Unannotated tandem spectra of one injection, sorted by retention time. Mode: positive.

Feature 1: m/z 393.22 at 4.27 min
mz	rel_int (%)
107.97	12.5
142.09	8.3
143.72	8.3
145.10	8.6
150.06	7.9
161.10	8.1
163.29	8.6
165.14	8.3
171.08	8.6
187.08	9.5
201.15	7.9
205.09	20.3
223.13	41.0
224.13	10.2
253.15	8.1
258.01	9.5
267.09	8.8
271.13	10.7
283.93	8.8
295.18	7.9
305.17	22.9
306.17	7.9
310.88	8.1
318.13	10.0
318.18	15.8
319.19	7.7
335.21	8.8
347.19	36.5
348.19	10.2
364.10	7.7
364.13	8.6
384.27	10.2
391.21	21.8
393.22	79.7
393.26	100.0
393.33	11.6

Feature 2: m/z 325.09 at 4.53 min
mz	rel_int (%)
76.40	4.4
103.00	5.2
138.42	5.0
170.95	4.3
171.12	5.3
172.96	4.4
174.91	5.7
245.11	100.0
246.11	18.8
249.19	4.8
259.18	4.8
267.26	5.5
277.11	5.1
285.28	12.8
293.95	5.3
294.29	5.8
300.15	6.2
307.08	3.6
323.15	4.5
323.22	5.1
325.17	4.2
325.22	5.1

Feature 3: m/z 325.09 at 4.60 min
mz	rel_int (%)
80.16	5.7
81.19	4.9
160.99	4.7
179.14	5.6
192.01	4.2
214.92	4.1
222.00	5.5
233.94	6.3
237.12	4.0
244.50	4.2
245.12	100.0
245.19	5.2
246.12	32.6
257.55	6.2
263.17	5.5
264.16	5.0
265.17	4.5
280.93	4.0
285.15	4.5
286.14	4.2
295.07	5.0
303.03	5.5
307.09	8.2
323.06	10.5
323.12	3.3
323.22	6.5
325.08	4.6
325.15	5.4
325.20	5.6

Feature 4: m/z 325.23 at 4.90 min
mz	rel_int (%)
131.09	2.0
131.70	2.4
139.15	2.1
177.21	2.4
185.03	2.4
188.07	2.8
189.01	2.1
189.16	2.0
206.69	1.8
209.12	1.8
213.94	2.2
226.92	2.3
228.31	2.3
234.33	1.8
245.12	12.1
246.11	2.3
249.11	2.7
249.89	2.3
260.90	2.7
263.15	2.3
267.38	2.2
282.58	2.2
283.09	1.9
285.28	3.2
286.28	2.2
295.71	2.4
298.90	2.0
301.87	2.1
313.76	2.0
314.69	2.1
322.66	1.8
323.22	2.4
325.10	1.7
325.23	100.0
325.29	2.4
325.44	1.2

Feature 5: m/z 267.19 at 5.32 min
mz	rel_int (%)
68.11	7.5
73.97	6.5
97.07	12.7
103.66	10.1
105.07	6.7
109.07	8.8
109.10	6.8
119.09	16.5
125.09	7.7
131.09	8.5
133.06	13.8
133.10	8.5
134.98	7.8
135.12	7.7
137.10	14.5
147.87	7.0
156.20	8.0
159.12	7.0
161.13	13.5
163.11	8.5
165.50	7.5
177.14	7.5
179.14	11.9
180.14	8.8
185.13	13.8
193.16	9.1
202.04	7.2
203.15	10.6
204.91	7.3
221.15	100.0
222.16	20.8
223.16	7.0
239.99	8.8
249.19	11.4
265.14	8.6
267.20	9.3

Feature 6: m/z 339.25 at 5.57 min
mz	rel_int (%)
93.07	5.3
123.12	5.3
133.12	8.4
175.05	5.1
202.99	6.8
204.01	7.3
205.12	5.0
214.91	6.2
230.46	5.7
231.10	6.1
233.62	6.5
246.03	6.8
250.91	5.7
251.12	6.5
258.29	5.7
259.16	14.0
260.27	5.1
261.15	5.1
281.15	7.1
283.18	8.7
285.55	5.7
291.19	5.5
293.13	6.8
296.65	6.2
296.91	6.4
298.46	6.6
300.16	5.4
305.78	7.3
310.19	5.7
323.20	7.2
337.10	6.0
337.20	6.4
337.23	10.7
338.98	5.5
339.14	5.8
339.25	100.0

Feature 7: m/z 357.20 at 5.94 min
mz	rel_int (%)
127.04	9.7
127.14	7.7
142.08	6.6
155.06	8.0
158.12	8.0
175.08	9.5
185.03	6.3
195.11	7.8
235.07	6.7
253.12	6.4
253.89	7.2
261.94	6.9
263.14	6.6
265.27	7.4
270.92	6.7
270.97	5.8
271.04	7.8
289.18	5.8
295.14	7.2
309.91	7.4
317.17	7.4
317.44	5.6
319.18	5.9
327.17	6.6
332.92	5.8
333.06	5.6
338.17	6.6
344.05	6.7
348.23	6.7
355.23	6.9
355.29	19.6
357.20	100.0
357.30	4.2

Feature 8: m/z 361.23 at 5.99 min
mz	rel_int (%)
107.04	2.5
136.19	2.3
137.10	2.4
139.76	2.3
140.98	2.1
145.10	2.5
151.11	2.1
172.40	2.1
226.96	2.6
231.13	2.5
247.12	2.7
249.12	2.1
249.18	2.1
259.88	3.1
266.88	2.6
292.28	2.1
293.22	2.2
304.21	2.4
307.29	3.1
313.18	2.2
323.20	2.8
329.09	2.7
332.61	2.0
341.20	2.3
342.21	2.1
347.18	2.5
348.74	2.9
359.22	18.2
361.23	100.0
361.30	2.7

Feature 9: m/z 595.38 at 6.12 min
mz	rel_int (%)
123.07	9.3
128.95	6.0
175.08	6.1
219.11	6.9
223.09	6.9
236.91	6.3
259.11	6.1
260.92	8.2
260.95	5.2
301.15	6.6
305.16	6.7
315.20	7.0
316.20	5.1
317.20	4.3
319.15	5.4
319.19	6.6
339.21	6.3
343.15	5.7
344.56	7.0
385.17	14.5
386.83	6.7
444.98	6.9
450.83	6.7
456.87	5.5
458.87	5.2
503.60	8.8
509.28	6.4
510.97	5.7
530.79	5.8
532.01	5.2
589.21	6.7
592.23	5.4
595.39	100.0

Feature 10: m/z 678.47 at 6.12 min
mz	rel_int (%)
123.11	30.8
135.39	26.7
140.09	35.6
158.96	35.6
178.89	28.8
182.12	24.7
221.15	27.4
247.20	28.1
267.12	32.2
301.14	32.9
305.14	30.1
317.18	24.0
321.13	25.3
323.17	24.0
340.25	24.0
362.59	45.2
371.17	30.8
378.16	26.7
382.87	24.7
385.25	24.7
401.25	27.4
402.23	29.4
419.18	26.0
458.23	26.0
488.78	31.5
556.14	24.0
570.87	32.9
580.07	28.8
646.59	24.0
661.45	20.5
666.84	24.0
678.48	100.0
678.56	24.0

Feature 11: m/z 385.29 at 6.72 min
mz	rel_int (%)
109.10	8.1
124.36	6.0
135.05	7.0
185.12	8.4
218.59	6.5
224.06	8.3
231.09	9.7
240.92	6.5
246.09	7.8
255.23	8.1
265.19	6.6
270.44	8.1
271.31	7.0
287.20	8.3
288.20	6.2
293.11	6.8
318.68	7.0
324.33	7.3
328.88	7.0
339.50	6.6
347.20	6.8
349.42	6.6
356.06	6.2
366.37	7.9
382.25	6.3
383.15	7.6
383.22	32.9
383.31	11.8
385.18	5.7
385.24	5.0
385.29	100.0
385.38	6.3

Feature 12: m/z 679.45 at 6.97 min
mz	rel_int (%)
86.69	2.7
88.97	2.3
135.00	2.7
158.96	2.5
202.16	2.9
207.00	3.1
212.69	2.8
220.54	2.8
221.12	2.5
265.92	2.3
272.35	2.4
276.50	2.3
312.52	2.9
321.25	2.2
333.20	3.3
339.29	3.6
345.24	2.3
347.26	2.8
349.18	18.0
350.18	18.6
351.17	3.7
353.27	100.0
353.34	3.4
354.27	20.2
355.28	6.3
356.40	3.4
358.97	2.5
389.26	2.5
398.91	2.4
448.10	2.9
605.96	2.6
621.12	2.4
635.79	2.9
639.03	2.3
676.44	2.5
677.61	2.5

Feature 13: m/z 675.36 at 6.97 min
mz	rel_int (%)
106.09	4.2
108.55	3.4
154.05	5.2
158.96	4.2
195.10	3.9
215.43	3.7
217.90	4.5
221.04	4.7
225.41	3.7
233.13	4.4
269.95	4.9
277.19	3.4
325.16	3.7
345.24	6.8
346.25	4.4
347.21	3.9
349.10	3.6
349.18	59.3
350.18	11.4
351.18	6.3
352.22	4.5
353.27	100.0
354.27	6.6
356.90	4.8
369.24	6.8
371.17	5.2
374.93	5.2
409.23	4.6
427.21	4.3
441.80	3.9
465.05	3.6
466.13	3.5
472.91	4.2
608.35	4.2
631.08	3.8
633.02	3.5

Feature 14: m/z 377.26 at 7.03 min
mz	rel_int (%)
67.66	5.9
85.11	5.9
116.30	5.6
157.02	6.0
173.08	4.9
183.83	5.0
195.12	6.7
205.89	5.3
221.08	5.0
257.01	6.2
267.12	6.7
280.58	5.0
330.92	6.4
343.23	6.7
358.16	6.2
359.22	5.2
375.25	16.8
377.14	5.6
377.22	6.7
377.27	100.0
377.32	7.6

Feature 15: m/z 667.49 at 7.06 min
mz	rel_int (%)
67.03	6.8
88.08	5.8
109.07	7.3
149.03	6.7
171.00	7.1
204.17	7.9
249.41	9.1
253.08	5.6
285.17	6.5
319.23	6.8
322.86	6.1
329.84	6.2
330.17	6.5
337.08	6.2
341.21	5.8
343.06	6.4
343.17	6.2
345.13	6.5
345.24	100.0
346.24	21.7
346.88	7.6
347.24	13.6
348.11	8.6
349.18	6.4
353.27	6.1
377.28	5.9
383.21	6.1
443.02	6.2
446.15	6.5
513.22	6.8
541.96	6.7
599.99	8.0
648.45	7.0
652.35	6.5
665.42	5.9
667.42	9.9

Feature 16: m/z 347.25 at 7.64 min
mz	rel_int (%)
58.73	5.1
83.67	4.1
108.59	7.0
109.10	4.9
135.12	5.0
138.07	7.7
157.50	4.1
159.12	5.0
161.13	4.7
169.09	4.4
185.13	4.4
192.43	5.7
193.12	4.5
195.11	5.2
196.12	4.0
212.10	4.2
217.20	4.0
229.13	4.2
246.14	4.7
270.92	4.8
273.18	4.8
280.98	5.0
281.19	7.4
289.18	5.0
292.29	5.8
298.91	6.4
300.23	4.4
305.02	4.1
305.29	5.7
324.23	4.9
327.23	7.5
330.24	4.6
345.16	5.1
345.24	13.3
347.25	100.0
347.31	4.4

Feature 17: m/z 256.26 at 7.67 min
mz	rel_int (%)
66.43	4.5
69.96	6.2
84.21	4.7
108.24	4.6
108.50	5.6
117.11	4.6
119.09	4.5
122.08	4.7
131.09	3.8
144.51	4.4
175.15	4.5
184.86	3.9
185.13	4.7
187.17	3.8
189.08	4.0
189.16	4.1
191.12	4.9
199.66	5.2
201.59	5.1
213.92	5.1
243.67	4.2
256.16	5.0
256.26	100.0

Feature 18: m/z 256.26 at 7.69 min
mz	rel_int (%)
51.08	2.2
54.32	2.7
55.33	2.7
69.44	2.3
74.78	2.2
83.63	2.2
97.99	2.0
102.09	2.4
105.53	2.2
127.96	2.2
130.12	2.3
131.07	2.4
143.49	1.9
147.68	2.9
147.96	3.3
154.93	2.1
161.14	2.5
171.24	2.5
175.15	2.3
180.09	1.9
180.12	2.8
186.92	2.3
188.98	2.2
189.16	1.9
194.10	2.8
200.65	2.0
205.01	2.6
211.91	2.8
214.22	2.1
233.91	2.0
237.19	2.1
238.64	2.4
241.18	2.8
256.22	2.0
256.26	100.0
256.52	2.3

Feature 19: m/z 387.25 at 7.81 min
mz	rel_int (%)
78.43	7.9
110.04	8.3
135.08	8.4
149.67	8.3
159.08	7.9
177.09	7.1
181.09	8.4
192.12	9.2
203.10	7.6
207.11	7.5
211.11	8.4
214.13	7.8
217.12	34.8
219.10	11.3
220.14	21.9
244.12	8.9
250.12	8.9
258.16	66.8
260.18	9.4
261.15	10.7
276.16	8.1
286.14	7.5
287.17	17.2
298.15	13.6
299.16	100.0
300.16	23.5
301.17	13.5
324.34	8.1
339.19	7.6
359.20	7.9
369.24	23.7
371.24	10.4
385.18	7.3
385.23	7.6
385.29	9.9
387.25	74.1

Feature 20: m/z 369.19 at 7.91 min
mz	rel_int (%)
97.07	3.9
103.78	3.6
117.16	3.3
124.91	3.2
145.10	3.7
147.07	3.9
147.13	3.4
155.08	3.2
165.34	3.7
181.06	3.3
190.12	3.6
199.16	3.5
211.14	3.6
217.16	4.0
223.15	5.5
238.16	3.6
245.11	6.6
253.18	3.6
255.14	4.0
263.13	10.1
263.17	4.2
264.14	3.6
281.15	11.0
282.15	9.1
297.17	4.0
299.15	8.2
317.21	4.1
325.22	3.7
326.22	3.3
327.23	5.6
337.16	5.2
345.21	3.6
369.12	4.3
369.19	100.0
369.24	13.6
369.56	3.6

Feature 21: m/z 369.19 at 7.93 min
mz	rel_int (%)
45.08	3.9
57.60	3.9
107.09	4.2
129.07	3.7
145.10	3.9
149.80	4.3
161.14	4.4
162.62	4.2
174.13	4.0
181.07	3.6
187.15	3.7
188.16	3.8
215.09	3.9
217.12	3.6
251.14	4.0
258.84	3.9
263.13	22.7
263.22	4.1
264.15	4.1
265.14	4.7
269.15	4.5
281.14	11.7
282.14	8.3
293.10	3.9
296.16	4.5
299.15	5.5
307.16	3.8
312.77	3.7
313.17	5.4
313.20	4.8
314.21	4.2
337.17	5.1
339.38	3.8
345.24	6.3
369.19	100.0
369.24	8.9

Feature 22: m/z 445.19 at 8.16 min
mz	rel_int (%)
116.05	5.5
116.80	6.1
144.63	5.0
199.14	5.4
201.12	4.7
214.92	4.7
226.95	5.0
240.08	5.9
243.93	6.2
263.13	5.0
293.71	4.9
301.21	6.9
304.71	6.6
307.22	5.1
313.28	5.0
314.12	4.9
336.02	6.1
345.24	4.7
351.11	5.3
362.86	5.5
369.21	5.0
384.18	4.9
401.28	8.1
419.17	5.5
425.22	5.3
440.58	8.9
443.21	5.1
443.29	5.7
443.34	5.4
444.82	5.9
445.19	100.0
445.32	7.8

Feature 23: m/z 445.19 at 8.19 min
mz	rel_int (%)
91.02	4.7
127.12	3.5
167.69	3.5
176.03	3.6
214.92	3.8
225.99	3.5
233.10	4.1
238.95	3.3
251.14	3.4
287.11	3.3
289.53	4.1
290.91	3.5
307.22	6.0
308.23	7.3
321.96	4.7
331.26	3.7
332.96	3.3
337.84	5.7
339.22	3.7
345.24	5.0
358.11	4.3
374.99	3.7
379.06	5.3
386.95	5.3
394.19	3.6
411.16	4.0
413.29	3.5
422.53	3.4
428.84	5.0
429.16	3.5
443.19	3.5
443.30	3.6
443.33	5.3
444.87	4.1
445.19	100.0
445.29	4.4

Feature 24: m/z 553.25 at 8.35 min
mz	rel_int (%)
132.99	4.7
226.95	6.3
232.92	5.8
243.94	5.1
258.90	5.9
269.88	5.2
270.32	6.4
287.18	4.8
291.15	5.1
307.22	4.7
315.17	5.0
315.94	6.8
329.25	5.8
351.13	4.8
355.08	5.9
363.95	6.6
372.16	5.9
388.23	6.2
404.93	4.7
419.19	3.7
420.19	6.2
420.90	5.8
424.72	5.0
428.22	4.7
495.94	5.4
505.37	5.6
506.21	6.4
508.38	6.0
550.63	3.5
551.31	7.4
551.40	6.4
552.96	4.7
553.26	100.0
553.37	6.7

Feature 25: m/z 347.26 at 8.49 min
mz	rel_int (%)
45.30	6.3
123.12	6.2
146.10	6.3
157.10	6.9
171.12	4.9
219.14	7.7
255.37	5.2
280.91	6.9
281.87	7.9
293.14	5.7
303.68	5.7
309.18	7.0
331.25	5.0
345.24	16.1
347.14	5.0
347.26	100.0
347.30	6.3

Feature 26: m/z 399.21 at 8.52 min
mz	rel_int (%)
62.08	0.8
100.07	1.0
132.09	1.0
147.13	1.2
147.91	0.9
150.13	0.9
153.06	1.0
156.17	1.2
184.07	1.1
190.00	0.9
192.98	1.0
202.09	0.9
211.12	1.1
218.35	1.0
229.12	1.0
231.18	1.0
243.07	1.7
249.07	0.9
262.92	1.1
264.24	1.1
267.67	1.1
314.84	1.1
328.89	1.0
344.19	0.9
352.88	1.2
362.37	1.1
377.14	0.9
380.38	1.3
381.98	0.9
388.49	1.1
396.26	1.1
397.27	1.0
397.34	0.9
398.91	1.0
399.14	0.9
399.21	100.0

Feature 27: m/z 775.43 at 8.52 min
mz	rel_int (%)
105.08	3.8
117.61	2.8
123.37	2.6
150.13	2.3
158.97	2.9
195.16	2.1
226.95	3.7
231.06	2.4
243.08	4.4
255.08	2.4
311.13	2.5
350.89	2.2
351.15	3.5
399.21	100.0
399.36	2.3
400.21	29.6
401.21	12.9
402.21	4.9
402.26	2.1
404.21	2.3
406.89	2.2
434.94	2.5
486.86	2.1
495.57	2.1
499.91	2.9
537.81	2.5
694.72	3.0
696.68	2.2
709.71	2.9
734.50	2.5
773.61	2.2

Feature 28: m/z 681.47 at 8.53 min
mz	rel_int (%)
90.99	6.2
105.14	5.5
123.38	7.1
126.94	5.0
153.15	4.5
156.13	6.6
178.12	5.0
211.74	7.6
226.95	4.8
289.21	5.1
320.16	4.8
359.18	5.4
399.21	100.0
400.21	29.2
400.26	4.8
401.20	10.0
404.71	5.5
420.26	6.3
464.24	4.6
506.35	7.3
559.22	6.4
620.50	4.9
649.44	5.4
678.45	3.9
679.43	7.5
681.47	4.9

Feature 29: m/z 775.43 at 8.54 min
mz	rel_int (%)
138.36	5.1
163.00	4.8
166.13	4.3
227.17	4.4
261.98	4.0
267.12	4.4
269.16	5.1
288.89	4.5
299.97	3.9
318.97	3.9
337.87	6.3
347.25	3.9
354.90	4.9
394.82	4.2
399.21	100.0
400.22	27.6
401.21	12.6
401.35	4.3
437.90	3.7
477.29	4.0
490.46	3.8
492.06	4.0
492.34	4.3
505.84	4.0
508.86	3.9
519.14	3.9
538.24	3.9
542.71	4.4
561.20	4.3
618.83	4.0
635.88	5.0
704.44	3.8
709.83	3.9
771.43	4.0
773.45	4.0
773.61	4.2

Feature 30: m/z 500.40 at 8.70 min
mz	rel_int (%)
135.96	6.5
158.96	16.2
167.04	6.5
176.61	7.7
199.14	7.3
210.99	9.1
211.03	9.2
224.93	7.3
226.95	25.5
227.10	8.7
232.89	6.7
251.12	6.7
263.20	100.0
264.20	18.5
269.19	6.5
284.18	6.2
288.92	6.2
297.17	8.4
305.16	6.5
364.92	6.5
368.85	6.8
380.79	7.5
381.79	6.5
389.30	10.6
401.24	6.2
415.25	6.8
417.81	6.3
430.91	11.6
433.19	7.7
433.29	6.5
451.19	6.7
456.21	6.7
459.80	10.3
478.18	7.7
497.27	6.8
500.36	8.9

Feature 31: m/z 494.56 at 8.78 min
mz	rel_int (%)
86.91	6.5
158.96	7.2
185.89	7.6
188.02	7.4
223.13	6.9
226.95	7.4
232.18	7.4
239.16	6.7
288.93	9.1
301.21	8.5
313.87	7.0
318.78	7.2
351.15	7.8
356.91	5.2
362.93	8.7
395.97	8.5
431.16	6.9
450.21	9.5
492.14	7.8
492.54	11.9
494.31	6.9
494.57	100.0

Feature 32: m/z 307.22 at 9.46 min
mz	rel_int (%)
53.45	2.8
84.24	3.8
148.58	2.8
174.90	3.6
211.91	3.2
218.87	3.2
230.00	3.0
238.99	3.5
289.50	4.5
304.97	2.7
305.16	23.0
307.14	2.6
307.18	2.2
307.22	100.0
307.27	3.9

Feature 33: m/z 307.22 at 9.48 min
mz	rel_int (%)
78.45	2.7
125.57	3.9
142.48	3.3
145.50	3.9
163.15	3.8
171.11	2.8
198.92	3.1
219.31	3.3
240.90	3.2
264.20	2.6
305.09	3.2
305.16	16.1
305.21	2.5
307.16	4.2
307.22	100.0
307.31	2.8
307.35	2.3

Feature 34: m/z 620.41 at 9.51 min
mz	rel_int (%)
101.87	8.5
189.09	18.1
229.12	11.6
233.91	12.2
287.08	13.0
288.92	12.7
311.30	12.5
349.02	11.0
362.92	7.1
418.88	10.2
449.34	10.8
452.81	11.9
483.28	12.2
485.10	12.2
505.85	12.5
515.90	13.0
522.59	9.9
526.30	10.5
537.76	11.0
540.39	10.5
540.89	11.3
559.79	10.5
578.11	10.2
579.32	9.9
580.84	12.2
608.87	10.2
609.42	9.4
613.41	10.2
617.42	18.4
617.94	13.3
618.44	27.5
618.61	10.5
620.10	7.9
620.41	100.0
620.49	12.5
620.56	7.6

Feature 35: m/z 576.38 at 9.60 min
mz	rel_int (%)
160.05	6.2
224.14	6.5
226.95	5.8
263.12	7.2
293.17	7.3
303.83	6.7
308.23	7.0
308.88	7.0
313.20	7.2
341.72	6.5
342.94	9.5
361.09	6.3
398.12	7.5
400.89	7.0
404.35	6.5
425.00	9.9
425.88	7.0
431.30	7.2
437.87	6.7
439.76	6.5
461.26	5.8
507.80	8.9
530.88	8.5
561.66	6.7
565.90	6.7
573.40	7.7
573.82	8.0
574.32	6.8
574.41	4.2
574.52	6.0
576.10	6.2
576.38	100.0
576.54	6.2

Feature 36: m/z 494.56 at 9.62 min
mz	rel_int (%)
199.97	5.1
220.93	3.4
226.95	13.6
242.29	7.5
243.30	3.2
245.15	5.3
252.91	3.2
259.14	4.0
265.18	3.9
284.76	3.3
288.92	6.9
292.96	3.7
307.22	3.7
329.21	4.6
351.29	3.5
356.92	5.5
357.15	3.7
362.92	3.6
386.36	3.5
393.28	7.1
399.24	3.2
411.28	3.2
424.89	3.3
425.13	3.6
428.63	3.6
430.90	3.7
451.87	4.4
456.32	4.0
460.29	5.2
461.30	3.9
472.80	3.8
475.50	3.5
492.54	6.1
494.41	3.6
494.56	100.0
494.66	5.5

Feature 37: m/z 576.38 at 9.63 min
mz	rel_int (%)
155.10	6.2
184.89	4.9
226.95	4.8
227.18	5.5
252.88	5.5
306.89	5.0
320.68	6.7
349.31	4.9
371.16	10.6
375.21	5.2
479.28	5.3
500.27	7.6
505.42	5.3
535.00	5.3
565.40	6.7
566.44	4.6
568.33	5.7
571.40	5.5
572.40	5.6
573.40	4.5
573.92	6.6
574.42	6.4
576.21	7.0
576.38	100.0
576.50	7.8

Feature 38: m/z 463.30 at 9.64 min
mz	rel_int (%)
156.98	33.6
201.14	39.8
207.00	38.9
207.04	36.3
242.28	32.7
308.14	34.5
318.50	36.3
343.57	34.5
425.83	39.8
438.16	39.8
460.19	51.3
461.25	62.0
461.61	37.2
463.24	40.7
463.30	100.0

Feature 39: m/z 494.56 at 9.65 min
mz	rel_int (%)
158.97	3.5
173.09	2.9
175.00	2.8
226.95	13.3
242.85	2.9
245.14	3.0
258.16	3.2
259.16	3.0
277.17	3.3
288.92	17.9
310.86	2.9
340.03	3.1
356.30	2.9
359.22	2.9
362.93	4.3
381.30	3.1
385.24	3.0
395.18	4.1
411.28	3.6
427.28	3.3
430.94	3.2
435.86	3.5
446.84	2.9
449.44	3.9
449.82	3.1
452.87	3.3
455.34	3.3
455.79	3.2
460.28	3.5
471.35	3.7
478.75	3.5
488.38	2.9
492.47	3.1
492.54	8.1
494.56	100.0
494.62	5.2

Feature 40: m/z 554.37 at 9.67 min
mz	rel_int (%)
133.09	9.1
140.04	10.9
164.98	7.8
199.08	9.3
207.14	12.2
243.17	12.4
252.87	7.8
350.81	9.1
352.88	14.1
353.08	8.7
362.94	8.0
368.30	9.1
371.89	10.6
447.32	9.6
489.30	10.6
532.02	9.6
532.68	13.3
537.43	12.6
542.89	9.6
543.38	6.1
551.24	8.9
551.34	13.9
551.60	15.9
551.64	15.0
551.89	7.6
552.35	12.0
552.39	8.0
552.82	9.3
554.37	100.0

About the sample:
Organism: Cyanobacteria
MS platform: maXis
Preparation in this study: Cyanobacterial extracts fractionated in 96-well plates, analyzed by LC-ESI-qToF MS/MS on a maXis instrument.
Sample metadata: method: LC-ESI-qToF MS/MS, maXis
Dataset: Cyanobacteria
